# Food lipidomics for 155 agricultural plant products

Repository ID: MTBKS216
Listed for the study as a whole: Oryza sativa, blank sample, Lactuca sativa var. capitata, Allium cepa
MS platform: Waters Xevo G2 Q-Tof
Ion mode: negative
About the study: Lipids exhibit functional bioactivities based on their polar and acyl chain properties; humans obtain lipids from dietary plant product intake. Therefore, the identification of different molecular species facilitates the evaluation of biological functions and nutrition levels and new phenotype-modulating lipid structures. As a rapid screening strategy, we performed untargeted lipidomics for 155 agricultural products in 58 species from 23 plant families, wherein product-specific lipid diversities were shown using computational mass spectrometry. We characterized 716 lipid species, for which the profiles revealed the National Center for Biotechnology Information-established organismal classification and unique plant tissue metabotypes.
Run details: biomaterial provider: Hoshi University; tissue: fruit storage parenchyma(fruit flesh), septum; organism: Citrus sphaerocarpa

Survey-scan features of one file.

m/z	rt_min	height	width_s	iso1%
279.9105	11.42	1.4e2	2	-
195.8140	11.42	1.3e2	4	-
197.8085	11.42	1.9e2	3	-
182.8597	11.42	1.4e2	2	-
697.4697	11.43	3.6e2	2	-
133.0161	11.43	2.6e2	2	-
124.0495	11.43	1.5e2	2	-
320.7129	11.44	3.0e2	2	-
192.0266	11.44	1.5e2	2	-
299.2012	11.45	5.5e2	4	-
146.8784	11.45	1.2e2	4	-
144.8795	11.45	5.2e2	3	-
672.4751	11.45	3.4e2	3	-
146.9671	11.45	3.3e2	3	-
182.8344	11.45	1.4e2	2	-
697.4797	11.46	3.6e2	3	-
159.9740	11.46	2.4e2	1	-
693.4514	11.46	1.6e2	5	-
137.0135	11.46	1.2e2	2	-
756.4355	11.46	1.1e2	1	-
144.8829	11.47	4.6e2	2	-
182.8399	11.47	3.6e2	1	-
219.8454	11.47	1.6e2	2	-
123.0578	11.49	2.3e2	2	-
106.0398	11.49	1.9e2	1	-
130.0370	11.49	1.6e2	1	-
221.8433	11.49	1.4e2	5	-
136.0518	11.50	2.0e2	1	-
113.0012	11.50	1.8e2	1	-
134.0303	11.50	1.0e2	2	-
698.4812	11.51	1.9e2	2	-
107.0229	11.51	1.3e2	2	-
111.0102	11.53	3.8e2	1	-
123.0543	11.53	1.9e2	2	-
318.7246	11.53	1.3e2	3	-
115.0055	11.53	2.2e2	1	-
673.4912	11.53	1.7e2	2	-
187.9426	11.53	3.3e2	2	-
162.8886	11.54	1.5e2	4	-
127.0519	11.54	1.3e2	4	-
322.7146	11.54	4.0e2	5	-
142.8813	11.54	3.0e2	4	-
146.9667	11.55	3.1e2	5	-
124.0541	11.55	1.3e2	6	-
146.8815	11.56	1.6e2	1	-
101.9347	11.56	1.9e2	3	-
144.8813	11.56	3.9e2	4	-
124.0503	11.56	1.7e2	2	-
672.4647	11.57	3.0e2	2	-
123.0562	11.57	2.2e2	2	-
219.8409	11.57	1.2e2	2	-
318.7231	11.58	1.3e2	2	-
319.2247	11.58	1.2e2	3	-
697.4801	11.58	3.4e2	4	-
107.0243	11.58	1.2e2	3	-
221.8419	11.58	1.1e2	2	-
159.9812	11.58	2.2e2	3	-
693.4484	11.58	2.0e2	4	-
324.7164	11.58	1.9e2	4	-
673.4787	11.58	1.6e2	2	-
136.0497	11.59	2.1e2	4	-
158.9775	11.60	5.8e2	2	-
111.0078	11.60	2.7e2	3	-
106.0410	11.60	2.6e2	1	-
119.0283	11.61	1.7e2	2	-
673.4689	11.61	1.4e2	2	-
139.0078	11.61	1.3e2	1	-
195.8094	11.61	1.6e2	4	-
197.8063	11.61	1.5e2	4	-
699.4993	11.61	2.4e2	2	-
322.7131	11.62	4.3e2	2	-
219.8467	11.62	1.8e2	2	-
107.0248	11.62	1.8e2	1	-
123.0534	11.63	2.6e2	2	-
148.0487	11.63	1.4e2	2	-
134.0324	11.63	1.3e2	2	-
669.4662	11.63	1.6e2	3	-
142.8822	11.63	5.0e2	1	-
121.0363	11.63	1.5e2	2	-
669.4543	11.64	3.0e2	2	-
299.2004	11.66	5.3e2	5	-
146.9637	11.66	3.3e2	2	-
121.0431	11.66	3.3e2	1	-
187.9416	11.66	2.4e2	2	-
432.6308	11.66	1.7e2	2	-
288.7516	11.66	1.4e2	2	-
734.4608	11.66	2.8e2	2	-
670.4514	11.66	1.6e2	2	-
695.4737	11.67	3.7e2	2	-
133.0117	11.67	1.6e2	2	-
159.9738	11.67	1.9e2	3	-
111.0076	11.68	3.8e2	4	-
693.4496	11.68	2.8e2	4	-
672.4649	11.68	5.3e2	3	-
136.0536	11.68	1.6e2	5	-
182.8373	11.71	3.7e2	4	-
696.4781	11.71	2.7e2	2	-
144.8836	11.72	3.3e2	1	-
142.8860	11.72	2.5e2	1	-
670.4585	11.72	1.7e2	3	-
197.8080	11.73	2.1e2	1	-
201.9629	11.73	1.9e2	5	-
124.0516	11.73	1.8e2	1	-
696.4621	11.73	2.0e2	2	-
136.8916	11.73	1.5e2	1	-
133.0144	11.75	3.7e2	3	-
322.7213	11.75	3.6e2	1	-
157.9315	11.76	1.5e2	2	-
111.0174	11.76	1.2e2	2	-
673.4842	11.76	1.9e2	1	-
142.8824	11.77	2.4e2	6	-
134.8939	11.77	1.9e2	1	-
134.0354	11.77	1.8e2	6	-
106.0427	11.77	1.5e2	1	-
756.4497	11.78	1.8e2	4	-
672.4665	11.78	3.8e2	3	-
320.7230	11.78	3.3e2	2	-
322.7092	11.78	2.9e2	3	-
115.0034	11.78	1.7e2	2	-
192.0240	11.79	1.8e2	2	-
344.1910	11.79	1.4e2	4	-
101.9327	11.80	2.1e2	2	-
121.0395	11.80	1.4e2	1	-
322.7195	11.80	5.2e2	2	-
221.8426	11.80	2.2e2	1	-
261.8898	11.81	1.2e2	1	-
319.2284	11.81	1.3e2	2	-
363.9529	11.82	1.7e2	1	-
430.6254	11.82	1.2e2	3	-
320.7152	11.82	3.8e2	8	-
697.4788	11.82	2.3e2	3	-
219.8479	11.82	2.1e2	2	-
134.8975	11.82	1.7e2	2	-
243.9535	11.83	1.5e2	2	-
187.9392	11.83	2.7e2	2	-
182.8406	11.83	1.9e2	1	-
123.0554	11.83	1.9e2	3	-
672.4661	11.84	2.7e2	1	-
121.0432	11.84	2.1e2	1	-
221.8468	11.84	2.0e2	2	-
109.0409	11.84	6.0e2	5	-
192.0302	11.84	2.0e2	2	-
293.1787	11.84	1.2e2	1	-
734.4526	11.85	1.0e2	2	-
125.0336	11.85	2.0e2	2	-
699.4990	11.85	1.2e2	1	-
696.4613	11.86	3.3e2	2	-
322.7140	11.86	3.4e2	4	-
111.0056	11.86	2.3e2	2	-
693.4477	11.87	1.9e2	3	-
136.0543	11.87	1.8e2	2	-
219.8440	11.87	1.1e2	3	-
133.0137	11.88	2.8e2	2	-
673.4714	11.88	2.0e2	5	-
696.4735	11.89	2.2e2	1	-
146.9683	11.89	3.8e2	3	-
142.8820	11.89	3.3e2	2	-
734.4641	11.90	2.6e2	3	-
286.7507	11.90	2.2e2	2	-
697.4858	11.90	2.9e2	2	-
297.9745	11.90	1.1e2	2	-
146.9653	11.91	4.5e2	3	-
127.0497	11.91	2.7e2	2	-
221.8468	11.91	1.7e2	2	-
134.8944	11.92	1.1e2	3	-
672.4708	11.92	2.9e2	2	-
130.9906	11.92	1.3e2	3	-
107.0261	11.94	2.2e2	3	-
110.0416	11.94	1.0e2	3	-
299.2031	11.94	4.9e2	7	-
142.8854	11.94	3.2e2	2	-
187.9431	11.94	2.2e2	3	-
124.0544	11.95	9.9e1	2	-
134.0371	11.96	1.5e2	5	-
144.8803	11.96	3.6e2	2	-
159.9765	11.96	1.8e2	3	-
122.0355	11.96	1.7e2	1	-
672.4922	11.97	2.5e2	3	-
219.8471	11.97	2.4e2	3	-
673.4860	11.97	2.0e2	2	-
324.7106	11.97	2.1e2	2	-
115.0026	11.98	1.6e2	3	-
231.9322	11.98	1.6e2	3	-
288.7539	12.00	1.4e2	2	-
697.4847	12.00	2.7e2	2	-
693.4492	12.00	1.5e2	6	-
322.7118	12.01	5.5e2	2	-
669.4598	12.02	2.6e2	2	-
320.7198	12.03	3.5e2	4	-
133.0166	12.03	2.9e2	3	-
146.9629	12.03	2.8e2	2	-
195.8098	12.03	3.1e2	3	-
106.0443	12.03	1.8e2	3	-
699.4942	12.03	1.4e2	3	-
324.7199	12.04	5.7e2	2	-
121.0391	12.04	1.1e2	4	-
319.2273	12.04	1.6e2	5	-
756.4497	12.05	2.0e2	3	-
123.0564	12.06	1.3e2	7	-
669.4495	12.06	3.0e2	6	-
322.7169	12.07	4.0e2	3	-
696.4736	12.07	2.0e2	1	-
159.9762	12.07	1.9e2	1	-
134.8973	12.08	1.8e2	1	-
430.6296	12.08	1.5e2	1	-
182.8354	12.09	1.8e2	2	-
299.2014	12.09	5.3e2	5	-
139.0062	12.09	1.3e2	3	-
111.0082	12.11	4.3e2	6	-
180.8357	12.11	6.0e2	2	-
144.8811	12.11	4.1e2	2	-
136.0505	12.11	1.4e2	2	-
696.4613	12.12	3.1e2	3	-
162.8920	12.12	1.5e2	2	-
199.8063	12.12	1.4e2	2	-
240.8700	12.12	1.3e2	1	-
286.7560	12.12	1.0e2	2	-
197.8119	12.12	1.5e2	2	-
672.4662	12.13	2.8e2	2	-
123.0528	12.14	2.8e2	1	-
758.4603	12.14	1.9e2	3	-
318.7153	12.14	1.6e2	3	-
107.0255	12.14	1.5e2	1	-
146.9697	12.14	2.3e2	2	-
231.9336	12.14	2.5e2	2	-
693.4383	12.14	2.2e2	2	-
144.8865	12.14	1.9e2	2	-
699.4989	12.14	1.3e2	3	-
698.4904	12.14	1.2e2	3	-
299.1980	12.15	5.6e2	3	-
146.9678	12.15	3.6e2	2	-
142.8810	12.16	4.6e2	1	-
135.0514	12.16	1.4e2	2	-
430.6256	12.16	1.2e2	2	-
101.9345	12.16	1.5e2	3	-
286.7587	12.16	1.1e2	2	-
320.7176	12.17	4.5e2	2	-
133.0146	12.17	2.7e2	2	-
696.4554	12.17	2.9e2	1	-
219.8421	12.18	1.7e2	2	-
187.9375	12.18	1.6e2	2	-
669.4439	12.18	2.8e2	2	-
134.0356	12.18	1.6e2	2	-
245.9493	12.19	1.2e2	2	-
113.0000	12.19	1.1e2	2	-
697.4714	12.19	2.4e2	3	-
485.2805	12.19	1.9e2	1	-
672.4528	12.19	2.0e2	3	-
133.0170	12.20	2.0e2	1	-
319.2344	12.20	1.6e2	3	-
107.0241	12.21	1.7e2	2	-
780.4381	12.21	2.4e2	2	-
697.4887	12.21	1.9e2	3	-
115.0058	12.21	1.5e2	2	-
695.4706	12.22	5.3e2	6	-
146.8772	12.22	1.3e2	2	-
111.0078	12.22	3.0e2	3	-
219.8493	12.22	1.6e2	5	-
133.0146	12.23	3.4e2	1	-
112.9984	12.23	1.4e2	2	-
137.0336	12.24	2.4e2	2	-
756.4414	12.24	1.8e2	4	-
318.7232	12.24	1.9e2	1	-
734.4519	12.25	1.2e2	2	-
146.9652	12.26	4.7e2	3	-
124.0509	12.26	2.9e2	2	-
320.7165	12.26	3.2e2	4	-
221.8407	12.26	1.1e2	3	-
107.0234	12.27	1.4e2	2	-
101.9323	12.27	1.2e2	2	-
322.7127	12.27	3.6e2	2	-
734.4589	12.27	3.2e2	1	-
134.0338	12.27	1.2e2	5	-
695.4637	12.28	5.2e2	3	-
111.0065	12.28	2.5e2	2	-
324.7174	12.28	1.9e2	2	-
299.1991	12.29	5.0e2	3	-
148.0503	12.29	1.4e2	2	-
195.8097	12.29	5.2e2	2	-
123.0548	12.29	4.3e2	1	-
231.9340	12.29	2.8e2	1	-
146.9653	12.29	2.8e2	3	-
133.0160	12.30	2.1e2	2	-
672.4684	12.30	3.6e2	2	-
669.4409	12.30	3.1e2	2	-
197.8072	12.30	2.5e2	4	-
133.0098	12.30	1.4e2	3	-
146.9619	12.31	2.1e2	2	-
694.4561	12.31	1.2e2	5	-
696.4763	12.31	3.0e2	4	-
144.8812	12.31	3.6e2	3	-
121.0417	12.31	2.6e2	1	-
102.9352	12.31	1.3e2	2	-
109.0400	12.32	5.7e2	7	-
322.7167	12.32	4.1e2	2	-
695.4719	12.33	4.3e2	2	-
146.9710	12.33	2.5e2	3	-
297.9746	12.33	1.2e2	2	-
322.7118	12.34	3.8e2	2	-
148.0528	12.34	2.8e2	2	-
197.8090	12.34	1.8e2	1	-
107.0217	12.34	1.2e2	2	-
299.2029	12.35	3.7e2	2	-
695.4671	12.36	6.0e2	5	-
322.7192	12.36	5.4e2	2	-
669.4571	12.36	2.3e2	3	-
182.8398	12.37	2.0e2	2	-
286.7572	12.37	1.8e2	3	-
377.2817	12.37	1.6e2	2	-
112.9878	12.37	1.6e2	1	-
219.8468	12.37	1.5e2	3	-
112.9999	12.38	1.3e2	2	-
324.7109	12.39	5.7e2	2	-
299.2035	12.39	5.6e2	2	-
322.7155	12.39	4.8e2	3	-
106.0425	12.39	1.4e2	4	-
221.8424	12.39	1.2e2	3	-
134.0366	12.39	1.4e2	5	-
696.4702	12.39	3.2e2	4	-
672.4669	12.39	1.8e2	4	-
115.0062	12.39	1.4e2	7	-
672.4597	12.40	3.5e2	4	-
160.8878	12.40	1.5e2	3	-
107.0232	12.42	1.5e2	2	-
106.0402	12.43	1.8e2	5	-
669.4466	12.43	2.4e2	1	-
112.9981	12.43	1.2e2	2	-
130.0375	12.43	1.0e2	3	-
320.7184	12.44	3.8e2	5	-
134.8966	12.44	2.3e2	2	-
137.0343	12.44	1.4e2	2	-
261.8953	12.45	1.9e2	3	-
344.1910	12.45	1.5e2	2	-
133.0175	12.45	2.4e2	2	-
110.0400	12.45	1.7e2	1	-
134.0301	12.46	2.6e2	1	-
174.8577	12.46	2.5e2	1	-
672.4745	12.46	1.5e2	2	-
142.8821	12.46	3.2e2	3	-
133.0129	12.46	2.5e2	2	-
485.2791	12.47	2.4e2	3	-
127.0518	12.47	1.6e2	2	-
111.0087	12.47	3.6e2	2	-
187.9444	12.47	2.0e2	2	-
669.4568	12.48	3.4e2	2	65
146.8807	12.50	1.4e2	3	-
322.7169	12.50	3.5e2	3	-
300.2025	12.50	2.1e2	2	-
672.4637	12.51	3.2e2	3	-
324.7165	12.51	1.3e2	1	-
124.0525	12.51	1.2e2	3	-
144.8841	12.52	4.4e2	2	-
148.0559	12.52	1.9e2	1	-
137.0219	12.52	1.2e2	2	-
696.4726	12.52	2.4e2	5	-
219.8482	12.52	2.2e2	3	-
123.0548	12.52	1.8e2	3	-
699.4878	12.52	1.3e2	2	-
109.0402	12.53	5.7e2	5	-
112.9998	12.53	2.5e2	2	-
106.0404	12.53	1.8e2	4	-
321.9035	12.53	1.7e2	1	-
146.8791	12.53	1.1e2	2	-
133.0176	12.54	2.7e2	2	-
200.8594	12.54	9.9e1	2	-
137.0324	12.55	1.8e2	3	-
139.0083	12.56	1.6e2	2	-
696.4811	12.56	4.6e2	2	-
697.4717	12.56	4.3e2	3	-
318.7196	12.56	2.2e2	2	-
672.4644	12.57	3.0e2	2	-
159.9755	12.57	1.7e2	5	-
697.4837	12.58	2.9e2	4	-
324.7185	12.58	3.4e2	2	-
693.4529	12.58	4.7e2	2	-
160.8895	12.58	3.8e2	2	-
124.0490	12.59	3.5e2	2	-
755.5723	12.59	2.1e2	1	-
131.0364	12.59	1.0e2	2	-
322.7190	12.59	3.6e2	2	-
146.0344	12.60	2.7e2	3	-
673.4857	12.60	2.0e2	3	-
169.8741	12.60	1.4e2	1	-
322.7117	12.61	4.0e2	2	-
200.8593	12.62	1.5e2	2	-
144.8812	12.62	3.6e2	7	-
324.7084	12.63	2.3e2	3	-
669.4508	12.63	2.3e2	3	-
136.0524	12.64	2.7e2	2	-
130.0420	12.66	1.8e2	2	-
173.0076	12.66	1.0e2	3	-
142.8811	12.66	4.2e2	1	-
299.2022	12.66	3.5e2	3	-
148.0516	12.67	2.4e2	2	-
732.4318	12.67	1.0e2	2	-
133.0139	12.68	3.5e2	2	-
693.4504	12.68	3.3e2	3	-
123.0558	12.68	2.3e2	2	-
111.0047	12.68	3.9e2	4	-
735.4618	12.68	1.3e2	2	-
